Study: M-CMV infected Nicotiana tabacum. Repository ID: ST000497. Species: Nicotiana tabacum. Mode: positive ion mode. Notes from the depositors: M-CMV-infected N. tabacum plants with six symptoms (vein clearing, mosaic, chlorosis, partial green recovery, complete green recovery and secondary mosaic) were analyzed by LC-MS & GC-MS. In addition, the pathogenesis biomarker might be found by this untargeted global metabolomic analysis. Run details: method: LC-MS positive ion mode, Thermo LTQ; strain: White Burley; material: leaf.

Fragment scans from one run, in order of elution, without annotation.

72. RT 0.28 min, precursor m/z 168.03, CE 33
strong (>30%): 149.13 149.93 150.92
medium (5-30%): 120.93 121.96 138.95 140.14
weak (<5%): 122.98 135.01 168.01

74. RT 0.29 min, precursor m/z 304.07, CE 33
strong (>30%): 286.94
medium (5-30%): 199.02
weak (<5%): 285.92

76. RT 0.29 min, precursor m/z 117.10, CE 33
strong (>30%): 60.89 83.95 98.86 116.93
medium (5-30%): 69.92 73.99 84.98 88.02 97.83 99.96

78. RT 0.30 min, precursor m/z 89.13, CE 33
strong (>30%): 88.86
medium (5-30%): 60.84

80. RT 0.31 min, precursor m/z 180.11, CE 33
strong (>30%): 132.93 133.94 163.08
medium (5-30%): 132.08 135.00 161.01 162.01
weak (<5%): 123.03 151.07 152.06

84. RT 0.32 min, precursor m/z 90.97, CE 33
strong (>30%): 90.89
medium (5-30%): 72.84
weak (<5%): 62.04 74.02

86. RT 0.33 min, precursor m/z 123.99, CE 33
strong (>30%): 106.95 124.02
medium (5-30%): 67.80
weak (<5%): 94.97 105.92

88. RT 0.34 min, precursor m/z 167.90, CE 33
strong (>30%): 121.00 148.98 149.82 150.98
medium (5-30%): 121.99 134.95 138.87 140.06 168.01
weak (<5%): 125.10

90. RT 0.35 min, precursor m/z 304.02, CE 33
strong (>30%): 286.98
medium (5-30%): 199.03 286.30
weak (<5%): 111.07

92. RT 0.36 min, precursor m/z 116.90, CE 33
strong (>30%): 60.80 83.85 98.87 117.04
medium (5-30%): 69.97 71.99 84.83 87.98 97.95 99.87

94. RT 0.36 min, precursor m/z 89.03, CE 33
strong (>30%): 88.87
medium (5-30%): 60.85
weak (<5%): 70.99

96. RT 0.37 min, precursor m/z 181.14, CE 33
strong (>30%): 133.00 133.98 163.05
medium (5-30%): 132.05 134.94 162.11 164.05
weak (<5%): 136.07 148.99 160.89

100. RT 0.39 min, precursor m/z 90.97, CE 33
strong (>30%): 90.91
medium (5-30%): 72.86
weak (<5%): 61.96

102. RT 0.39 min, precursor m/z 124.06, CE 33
strong (>30%): 106.89 123.97
medium (5-30%): 67.84
weak (<5%): 78.82 95.06

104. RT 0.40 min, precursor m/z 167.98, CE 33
strong (>30%): 120.95 149.24 149.97 151.01
medium (5-30%): 121.98 122.97 138.98 140.10
weak (<5%): 148.48 167.81

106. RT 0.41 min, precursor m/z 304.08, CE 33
strong (>30%): 286.80
medium (5-30%): 199.18
weak (<5%): 111.14

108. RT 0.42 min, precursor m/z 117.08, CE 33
strong (>30%): 60.86 83.93 98.94 117.11
medium (5-30%): 69.95 74.02 84.91 87.91 97.99 99.98

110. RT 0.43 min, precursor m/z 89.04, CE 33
strong (>30%): 88.87
medium (5-30%): 60.84
weak (<5%): 70.98

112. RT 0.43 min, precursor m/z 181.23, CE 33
strong (>30%): 133.00 133.95 134.95
medium (5-30%): 131.88 162.07 163.07 164.05
weak (<5%): 135.97 148.98 161.10

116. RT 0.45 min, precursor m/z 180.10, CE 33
strong (>30%): 133.08 134.01 162.98
medium (5-30%): 131.99 134.96 161.02 162.05
weak (<5%): 123.11 146.98 150.98

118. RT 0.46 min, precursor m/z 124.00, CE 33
strong (>30%): 106.92 123.92
medium (5-30%): 67.76
weak (<5%): 95.07 105.75

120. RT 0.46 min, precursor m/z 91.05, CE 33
strong (>30%): 90.90
medium (5-30%): 72.80
weak (<5%): 60.93 61.97 71.90 73.91

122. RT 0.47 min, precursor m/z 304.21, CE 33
strong (>30%): 287.04
medium (5-30%): 199.23 286.33
weak (<5%): 198.55

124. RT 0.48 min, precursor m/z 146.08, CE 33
strong (>30%): 71.86 128.99
medium (5-30%): 74.84 111.96 146.13
weak (<5%): 57.88 126.97

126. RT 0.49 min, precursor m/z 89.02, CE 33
strong (>30%): 88.89
medium (5-30%): 60.94
weak (<5%): 70.89

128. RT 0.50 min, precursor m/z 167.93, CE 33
strong (>30%): 120.82 149.17 149.98 151.03
medium (5-30%): 122.02 122.92 134.97 138.98 140.10 167.84

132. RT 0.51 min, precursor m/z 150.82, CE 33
strong (>30%): 132.93
medium (5-30%): 123.09 132.00 150.92
weak (<5%): 121.96

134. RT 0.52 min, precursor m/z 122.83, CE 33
strong (>30%): 104.85
medium (5-30%): 122.94

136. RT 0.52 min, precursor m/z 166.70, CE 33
strong (>30%): 148.79
medium (5-30%): 120.94 123.00 134.86 139.11 166.81

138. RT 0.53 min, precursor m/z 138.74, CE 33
strong (>30%): 121.02
medium (5-30%): 68.92 92.82 93.91 95.05 108.93 109.93 111.01 119.86 129.53
